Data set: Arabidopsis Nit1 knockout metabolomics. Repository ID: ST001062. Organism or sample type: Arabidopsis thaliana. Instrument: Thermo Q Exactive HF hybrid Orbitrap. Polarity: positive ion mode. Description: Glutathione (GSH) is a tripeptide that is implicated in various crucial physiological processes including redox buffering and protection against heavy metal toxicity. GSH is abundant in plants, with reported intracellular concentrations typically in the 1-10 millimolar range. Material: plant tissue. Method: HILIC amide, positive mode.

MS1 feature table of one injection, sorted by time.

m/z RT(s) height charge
74.097 615 2.4e6 -
111.541 615 6.0e5 -
173.929 616 5.3e5 -
132.903 616 5.8e5 -
184.003 617 9.4e5 -
131.129 617 9.0e5 -
125.982 617 7.6e5 -
163.133 618 2.5e6 -
74.097 618 2.4e6 -
77.039 618 6.7e5 -
118.065 619 1.7e6 -
126.990 619 4.0e6 -
125.992 619 7.7e5 -
142.977 619 7.1e5 -
90.526 619 3.7e6 -
128.019 620 9.6e5 -
88.076 620 3.8e6 -
118.065 621 1.6e6 -
77.039 623 5.8e5 -
112.112 625 2.8e6 -
84.045 626 9.8e5 -
79.021 626 7.6e5 -
74.096 626 2.5e6 -
118.065 626 1.9e6 -
184.074 626 1.1e6 -
118.087 627 2.6e6 -
112.112 630 1.9e6 -
77.039 631 7.8e5 -
74.097 632 2.4e6 1
84.045 633 8.7e5 -
61.040 635 1.2e6 -
118.065 635 1.7e6 -
72.081 638 1.1e6 -
84.045 638 9.2e5 1
88.076 638 4.1e6 -
118.086 638 3.2e6 -
77.039 639 6.7e5 -
118.065 640 1.7e6 -
77.039 641 6.7e5 -
88.076 642 3.9e6 -
74.097 642 2.5e6 -
118.065 642 1.6e6 -
88.076 646 3.9e6 -
118.086 646 3.0e6 -
143.997 648 1.4e6 -
118.086 648 3.2e6 -
84.045 648 9.5e5 -
84.960 649 3.3e6 -
163.133 650 2.5e6 -
88.076 650 4.0e6 1
74.097 650 2.5e6 -
118.065 650 1.8e6 -
61.040 652 1.4e6 -
79.021 652 7.2e5 -
118.065 652 1.6e6 -
72.081 654 9.0e5 -
79.021 654 8.1e5 -
129.139 655 2.9e6 -
112.112 655 1.1e6 -
84.960 655 2.7e6 -
88.076 657 3.9e6 -
118.065 657 1.7e6 -
74.097 658 2.3e6 -
79.021 658 8.0e5 -
129.139 659 2.7e6 -
84.045 659 9.5e5 -
118.065 660 1.7e6 -
61.040 662 1.6e6 -
84.960 662 1.8e6 -
74.097 663 2.2e6 -
84.960 663 2.1e6 -
118.065 663 1.7e6 -
79.021 664 7.6e5 -
118.086 664 3.5e6 -
102.055 664 5.8e5 -
84.045 666 1.0e6 -
102.055 666 5.3e5 -
88.076 666 3.8e6 -
74.097 666 2.3e6 -
79.021 666 8.4e5 -
84.960 667 1.5e6 -
77.039 668 8.3e5 -
79.021 669 6.4e5 -
74.097 669 1.9e6 -
129.139 671 1.2e6 -
118.065 672 1.3e6 -
163.133 672 2.5e6 -
125.987 672 2.6e6 -
61.040 672 1.7e6 -
141.959 673 9.7e5 -
88.076 674 3.8e6 -
102.055 676 5.1e5 -
74.097 676 2.4e6 -
61.040 676 1.8e6 -
118.065 676 1.7e6 -
129.139 676 1.0e6 -
79.021 676 7.5e5 -
214.078 678 1.0e6 -
84.045 679 9.7e5 -
79.021 679 8.1e5 -
74.097 679 2.1e6 -
129.139 679 9.7e5 -
102.055 679 5.7e5 -
88.076 680 3.7e6 -
118.065 680 1.6e6 -
84.960 680 1.1e6 -
84.045 681 9.3e5 -
79.021 681 7.7e5 -
118.086 681 3.5e6 -
141.000 682 2.3e6 -
79.021 682 7.2e5 -
217.089 682 7.0e5 -
214.080 683 9.3e5 -
233.112 684 6.1e5 -
202.126 685 5.1e5 -
84.044 685 9.4e5 -
88.076 685 4.0e6 -
118.086 685 3.5e6 -
118.065 685 1.8e6 -
74.097 686 2.2e6 -
61.040 686 1.9e6 -
79.021 686 9.0e5 -
84.045 686 1.1e6 -
77.039 687 6.2e5 -
61.040 687 1.9e6 -
118.065 688 1.4e6 -
84.960 688 1.1e6 -
74.097 689 2.1e6 -
84.960 689 1.0e6 -
77.039 689 8.0e5 -
259.148 690 1.2e6 -
118.086 691 3.7e6 -
84.045 691 9.3e5 -
79.021 691 8.4e5 -
61.040 691 1.8e6 -
118.065 691 1.6e6 -
163.133 692 2.4e6 -
141.959 692 1.1e6 -
79.021 693 7.7e5 -
129.139 694 7.5e5 -
77.039 695 8.0e5 -
214.099 696 1.0e6 -
118.086 696 3.2e6 -
214.080 698 7.7e5 -
102.055 699 5.6e5 -
118.065 699 1.7e6 -
182.985 699 1.1e6 -
95.049 699 5.2e5 1
163.133 700 2.4e6 -
61.040 700 2.0e6 -
84.960 702 8.2e5 -
125.986 702 1.5e6 -
129.139 702 7.3e5 -
214.102 703 1.0e6 -
216.095 703 6.7e5 -
79.021 704 7.9e5 -
88.076 704 4.2e6 -
61.040 704 2.1e6 -
74.097 704 2.0e6 -
84.045 704 1.1e6 -
79.021 705 6.4e5 -
214.080 706 1.1e6 -
61.040 708 2.0e6 -
79.021 708 7.5e5 -
125.986 709 1.4e6 -
163.133 709 2.5e6 -
74.097 709 1.7e6 -
163.133 710 2.5e6 -
77.039 710 7.7e5 -
74.097 711 2.0e6 -
118.086 712 2.7e6 -
79.021 712 6.3e5 -
118.065 713 1.6e6 -
144.982 713 9.2e5 -
84.045 714 9.3e5 -
79.021 714 7.3e5 -
163.133 715 2.5e6 -
74.097 715 2.0e6 -
129.139 715 5.3e5 -
74.060 716 5.1e5 -
118.065 716 1.7e6 -
84.045 716 8.0e5 -
61.040 717 1.9e6 -
74.097 717 1.7e6 -
125.986 717 1.1e6 -
84.044 717 7.9e5 -
163.133 718 2.5e6 -
214.102 718 9.2e5 -
77.039 718 7.4e5 1
61.040 718 1.9e6 -
88.076 719 3.9e6 -
118.065 721 1.7e6 -
79.021 721 8.4e5 -
118.065 723 1.6e6 -
74.097 723 1.8e6 -
77.039 723 6.5e5 -
77.039 725 6.5e5 -
61.040 726 2.0e6 -
88.076 727 3.7e6 -
107.967 727 5.2e5 -
74.097 728 1.9e6 -
84.045 728 8.1e5 -
79.021 728 7.1e5 -
102.128 728 5.2e5 -
118.086 729 3.3e6 -
163.133 729 2.5e6 -
77.039 730 6.2e5 -
79.021 730 7.7e5 -
102.128 732 5.6e5 -
107.967 733 5.4e5 -
77.039 734 7.7e5 1
125.986 735 6.5e5 -
79.021 739 6.0e5 -
88.076 739 4.0e6 -
214.102 740 9.0e5 -
79.021 740 5.8e5 -
84.045 741 8.5e5 -
118.065 741 1.9e6 -
102.128 741 6.5e5 -
61.040 744 1.8e6 -
107.967 744 8.0e5 -
79.021 744 6.5e5 -
77.039 746 6.6e5 -
107.967 747 8.5e5 -
61.040 748 1.7e6 -
84.045 748 7.9e5 -
79.021 748 5.8e5 -
88.076 748 3.4e6 -
118.065 749 1.9e6 -
79.021 749 6.8e5 -
74.097 750 1.4e6 -
88.076 751 3.8e6 -
74.097 752 1.4e6 -
102.128 752 6.3e5 -
61.040 752 1.7e6 -
84.045 752 7.9e5 -
107.967 753 9.0e5 -
118.086 753 2.8e6 -
118.065 753 1.9e6 -
61.040 754 1.6e6 -
84.045 755 8.7e5 -
79.021 755 7.2e5 -
118.065 756 1.9e6 -
102.128 757 6.7e5 -
79.021 759 5.8e5 -
74.097 760 1.2e6 -
107.967 761 1.0e6 -
102.128 761 6.5e5 -
118.065 763 1.8e6 -
74.097 763 1.2e6 -
102.128 763 6.7e5 -
214.099 764 7.9e5 -
163.133 768 2.4e6 -
141.001 768 1.9e6 -
61.040 768 1.7e6 -
77.039 768 6.1e5 1
163.133 770 2.4e6 -
102.128 771 7.0e5 -
84.045 772 6.7e5 -
118.065 774 1.9e6 -
61.040 774 1.5e6 -
74.097 774 1.3e6 -
84.045 774 7.8e5 -
77.039 775 5.4e5 -
118.086 777 2.4e6 -
74.097 777 1.4e6 -
61.040 777 1.5e6 -
102.128 778 7.6e5 -
118.086 779 2.1e6 -
74.097 780 1.2e6 -
118.065 780 1.8e6 -
84.045 781 7.8e5 -
107.967 783 1.2e6 -
146.064 785 4.3e6 -
118.065 785 1.9e6 -
102.128 785 7.7e5 -
61.040 785 1.5e6 -
77.039 786 6.2e5 -
61.040 787 1.4e6 -
118.065 787 1.9e6 -
107.967 787 1.3e6 -
61.040 789 1.3e6 -
74.097 790 1.1e6 -
118.065 790 1.9e6 -
118.086 791 2.0e6 -
107.967 793 1.2e6 -
84.045 793 6.8e5 -
88.076 795 3.3e6 -
146.064 795 4.0e6 -
102.128 795 8.1e5 -
84.045 796 7.5e5 -
61.040 796 1.3e6 -
79.021 796 5.1e5 -
118.065 798 1.9e6 -
107.967 799 1.2e6 -
61.040 799 1.5e6 -
118.065 801 1.9e6 -
146.064 801 3.6e6 -
74.097 801 1.1e6 -
163.133 802 2.3e6 -
74.097 803 1.1e6 -
146.064 803 3.6e6 -
163.133 806 2.4e6 -
107.967 806 1.2e6 -
61.040 806 1.6e6 -
102.128 806 8.5e5 -
84.045 806 7.7e5 -
88.076 806 3.2e6 -
92.037 807 5.8e5 -
118.065 808 1.9e6 -
118.065 809 1.9e6 -
102.128 809 8.3e5 -
74.097 809 1.1e6 -
77.039 811 5.9e5 -
146.064 811 3.4e6 -
92.037 811 5.6e5 -
88.076 812 3.2e6 -
102.128 812 8.6e5 -
84.045 812 7.3e5 -
118.065 813 2.0e6 -
163.133 814 2.4e6 -
107.967 815 8.9e5 -
118.086 815 1.2e6 -
88.076 815 3.2e6 -
146.064 815 3.2e6 -
61.040 816 1.3e6 -
102.128 817 8.7e5 -
141.001 818 1.9e6 -
77.039 818 6.1e5 1
163.133 818 2.3e6 -
146.064 819 3.3e6 -
61.040 819 1.2e6 -
84.045 819 7.2e5 1
118.065 821 1.7e6 -
77.039 821 6.3e5 -
61.040 822 1.2e6 -
102.128 822 8.6e5 -
146.064 822 3.3e6 -
92.037 822 8.2e5 -
74.097 823 1.3e6 -
92.037 823 9.0e5 -
102.128 824 8.4e5 -
118.065 825 2.0e6 -
146.064 828 3.1e6 -
92.037 828 9.6e5 -
163.133 829 2.2e6 -
118.065 829 2.0e6 1
101.079 829 5.2e5 -
102.128 829 8.9e5 -
74.097 830 1.3e6 -
84.045 830 6.5e5 -
77.039 832 5.5e5 -
102.128 832 8.5e5 -
118.065 833 2.1e6 -
163.133 834 2.4e6 -
77.039 834 5.7e5 -
141.001 834 1.8e6 1
118.065 835 2.0e6 -
74.097 835 1.4e6 -
84.045 835 6.3e5 -
83.060 836 6.1e5 -
77.039 837 6.2e5 -
73.065 837 5.8e5 -
107.967 837 5.7e5 -
102.128 838 7.8e5 -
61.040 838 1.0e6 -
92.037 838 1.0e6 -
84.045 839 5.3e5 -
107.967 839 5.4e5 -
214.099 839 8.4e5 -
73.065 840 5.4e5 -
146.064 840 3.0e6 -
107.967 840 5.5e5 -
74.097 840 1.4e6 -
77.039 840 5.7e5 -
118.065 841 2.1e6 -
73.065 841 6.0e5 1
74.097 842 1.3e6 -
102.128 842 7.7e5 -
60.045 842 5.6e5 -
73.065 842 6.7e5 -
61.040 842 9.5e5 -
214.080 842 7.2e5 -
83.060 844 7.3e5 -
84.045 844 6.1e5 -
118.065 844 2.0e6 -
141.001 845 1.8e6 1
102.128 845 7.5e5 -
214.102 845 7.3e5 -
77.039 845 6.3e5 1
73.065 845 7.4e5 -
118.086 845 6.3e5 -
107.967 846 5.3e5 -
88.076 846 3.3e6 -
869.834 846 6.5e5 1
92.037 847 1.4e6 1
61.040 847 9.0e5 -
73.065 848 7.8e5 -
101.079 848 5.3e5 -
118.065 848 2.3e6 -
